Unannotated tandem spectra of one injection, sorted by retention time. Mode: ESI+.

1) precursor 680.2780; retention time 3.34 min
strong (>30%): 337.1037 365.1371
medium (5-30%): 81.0344 320.9914 337.0492 338.1089 366.1349 367.1102 367.1492 391.0918 440.8705 506.9839
weak (<5%): 460.5604

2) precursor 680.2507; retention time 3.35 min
strong (>30%): 337.1078 365.1348
medium (5-30%): 243.1001 366.1396
weak (<5%): 338.1031 339.1150 365.0682 367.1452

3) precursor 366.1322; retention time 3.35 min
strong (>30%): 105.0377 117.0942 151.0186 183.0191 192.9439 199.0273 226.1588 240.0742 243.0947 258.1874 270.0802 292.8460 295.9072 300.9951 305.2555 318.9735 338.1988 338.9984 344.9942 351.1830 364.1394

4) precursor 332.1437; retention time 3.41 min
strong (>30%): 149.0598
medium (5-30%): 105.0341 150.0620
weak (<5%): 161.8938 204.9955

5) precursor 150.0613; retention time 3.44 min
strong (>30%): 105.0337 150.0644
medium (5-30%): 105.0093 128.0148 146.9932

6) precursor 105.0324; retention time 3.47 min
strong (>30%): 105.0325
medium (5-30%): 95.0485

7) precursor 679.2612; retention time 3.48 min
strong (>30%): 337.1064 365.1345
medium (5-30%): 338.1136 366.1401
weak (<5%): 559.5632 595.3723

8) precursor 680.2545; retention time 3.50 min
strong (>30%): 337.1076 365.1353
medium (5-30%): 337.0653 338.1127 339.1112 366.1396
weak (<5%): 365.0838 367.1379 462.9131

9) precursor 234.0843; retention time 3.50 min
strong (>30%): 105.0334 117.9960 137.0551 149.0652 154.9915 161.8984 163.0742 169.9903 177.9441 209.9527 211.9869 213.0811 230.1294

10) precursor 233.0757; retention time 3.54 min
strong (>30%): 233.0788
medium (5-30%): 105.0350 106.9233 115.0744 154.9450 209.0699 210.2055 215.0241 218.0716
weak (<5%): 144.9328 155.0739 179.0034 190.9593 197.0037 200.9403

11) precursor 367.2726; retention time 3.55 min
strong (>30%): 365.1360
medium (5-30%): 117.0904 322.9780 365.0631
weak (<5%): 248.9241 337.2051

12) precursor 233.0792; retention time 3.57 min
strong (>30%): 233.0773
medium (5-30%): 105.0366 151.9341 158.0769 179.0028 197.0120 209.0580 209.1387 215.0312 226.9926

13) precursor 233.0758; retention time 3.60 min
strong (>30%): 233.0787
medium (5-30%): 95.0878 105.0297 106.0385 143.9974 168.0328 169.9875 170.9130 177.0291 179.0070 198.9743 209.0320 209.0654 209.9503 210.9360 217.9967
weak (<5%): 134.9635 140.1465 158.0117 164.9313 188.9230 193.9332 210.8386

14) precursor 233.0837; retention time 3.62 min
strong (>30%): 233.0815
medium (5-30%): 105.0338 189.1147 191.0639 197.0092 212.9512 215.0178 224.0378
weak (<5%): 148.1098 170.9163 188.8981 217.0168

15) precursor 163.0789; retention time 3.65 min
strong (>30%): 163.0751
medium (5-30%): 105.0330 137.0575 139.0788 145.0388 149.0622 156.9572 159.9943

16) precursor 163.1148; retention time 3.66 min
strong (>30%): 105.0322
medium (5-30%): 117.0689 118.9838 121.0485 134.9800 137.0625 138.9851 140.0664 143.9957 145.0693 149.0662

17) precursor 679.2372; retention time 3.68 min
strong (>30%): 337.1035 365.1350
medium (5-30%): 338.1079 366.1427 555.8699

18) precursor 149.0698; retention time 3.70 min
strong (>30%): 105.0322
medium (5-30%): 105.1448 106.0364 130.0093 131.9746 146.0320

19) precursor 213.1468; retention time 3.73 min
strong (>30%): 213.1447
medium (5-30%): 95.0876 132.9568 143.9947 149.0644 150.0656 185.0247 190.9660 198.1491 200.9894 206.9654
weak (<5%): 133.9309 208.0395

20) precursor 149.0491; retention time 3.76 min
strong (>30%): 105.0321

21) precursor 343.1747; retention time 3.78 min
strong (>30%): 163.0764
medium (5-30%): 105.0328 106.0364 139.0779 164.0780 304.0455
weak (<5%): 244.2989

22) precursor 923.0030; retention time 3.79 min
strong (>30%): 677.9777 789.9902 923.0107
medium (5-30%): 185.9494 229.9272 247.9342 250.9125 259.9337 291.9364 299.9322 321.9270 341.9311 433.9379 453.9437 523.9465 563.9581 565.9638 678.9835 769.9974 790.9802 791.0203 807.9946
weak (<5%): 239.9504 246.9248 248.9203 267.9950 319.9343 320.9193 327.9807 339.9327 391.9330 462.9989 789.8855 792.0234 920.9915 921.5002

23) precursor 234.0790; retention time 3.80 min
strong (>30%): 180.1584 234.0815
medium (5-30%): 105.0268 105.0615 118.0003 163.0062 184.9219 188.9292 191.9474 199.0137 215.0273 216.0507 223.0439 223.0858 225.0397 230.9940

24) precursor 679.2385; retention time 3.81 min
strong (>30%): 337.1052 365.1354
medium (5-30%): 338.1063 366.1389 367.1432 511.4373
weak (<5%): 432.8763 434.3871 525.0128 528.4337

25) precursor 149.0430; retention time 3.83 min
strong (>30%): 105.0331
medium (5-30%): 77.0375 105.0128 118.9503

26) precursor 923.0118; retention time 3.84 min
strong (>30%): 677.9752 789.9877 923.0144
medium (5-30%): 247.9339 248.9134 250.9121 319.9448 321.9319 341.9410 342.9235 431.9459 433.9475 453.9482 565.9674 657.9656 675.9786 678.9763 808.0107
weak (<5%): 175.9887 227.9254 232.9209 236.9598 243.9418 246.9195 256.9667 274.9751 277.9275 291.9376 299.9178 330.9749 337.1104 451.9559 454.9355 543.9592 769.9918 791.0051

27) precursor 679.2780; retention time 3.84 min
strong (>30%): 337.1046 365.1348
medium (5-30%): 338.1065 366.1346
weak (<5%): 367.1407 484.5641 505.4406

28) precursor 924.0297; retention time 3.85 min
strong (>30%): 922.0092
medium (5-30%): 677.9771 789.9904

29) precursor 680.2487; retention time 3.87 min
strong (>30%): 337.1035 365.1376
medium (5-30%): 163.0761 338.1078 366.1393 367.1425
weak (<5%): 357.2388 410.0208 610.7213 640.3074

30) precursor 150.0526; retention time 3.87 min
strong (>30%): 105.0354
medium (5-30%): 77.0391 81.0430 95.0517 105.0155 106.0346 108.9606

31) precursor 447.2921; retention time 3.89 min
strong (>30%): 447.2965
medium (5-30%): 133.9748 135.0009 160.9912 221.0261 261.8467 267.0476 358.0305 358.8181 371.0963 385.0214 409.0517 409.1464
weak (<5%): 163.0762 197.0119 210.9012 255.0911 288.8174 301.1644 318.8496 322.2505 323.0225 329.0006 348.1197 365.0082 389.1974 399.1143 431.0106

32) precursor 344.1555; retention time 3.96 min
strong (>30%): 163.0767
medium (5-30%): 105.0324 164.0830

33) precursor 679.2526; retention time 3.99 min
strong (>30%): 337.1038 365.1348
medium (5-30%): 338.1121 365.0841 366.1413 367.1431
weak (<5%): 489.0433

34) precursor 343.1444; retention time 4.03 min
strong (>30%): 105.0337 163.0747
medium (5-30%): 160.9884 164.0818 275.0092
weak (<5%): 109.0688 163.0432 227.0091 246.8785

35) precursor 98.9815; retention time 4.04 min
strong (>30%): 98.9830
medium (5-30%): 87.0009

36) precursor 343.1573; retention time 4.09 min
strong (>30%): 163.0753
medium (5-30%): 105.0342 164.0776
weak (<5%): 214.9825

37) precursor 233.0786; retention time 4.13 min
strong (>30%): 233.0750
medium (5-30%): 84.9629 96.0486 105.0319 185.9223 185.9587 207.0613 208.8916 209.0344 209.0653 215.0241 216.0233
weak (<5%): 209.9507 215.1288

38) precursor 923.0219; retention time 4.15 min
strong (>30%): 677.9726 789.9899 923.0156
medium (5-30%): 236.9633 247.9326 248.9155 250.9111 321.9323 453.9497 565.9681 790.9923
weak (<5%): 170.9938 212.9180 229.9265 232.9092 245.9423 246.9201 320.9158 339.9459 357.9533 381.0609 413.9431 415.8697 433.9395 434.9431 451.9531 507.9712 542.6723 543.9647 545.9810 566.9657 657.9613 678.0403 678.9691 850.4633 920.8246

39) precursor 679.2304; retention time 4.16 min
strong (>30%): 337.1023 365.1371 366.1393
medium (5-30%): 149.0611 338.1075 602.1490

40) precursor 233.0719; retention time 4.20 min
strong (>30%): 105.0331 209.0640
medium (5-30%): 85.0993 144.9908 164.9301 179.0012 197.0149 207.0130 215.0199 218.0654 222.1035 223.0455

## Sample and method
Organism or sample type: Homo sapiens
Instrument: maXis
Sample: material: feces
Study: Danone fermentation study
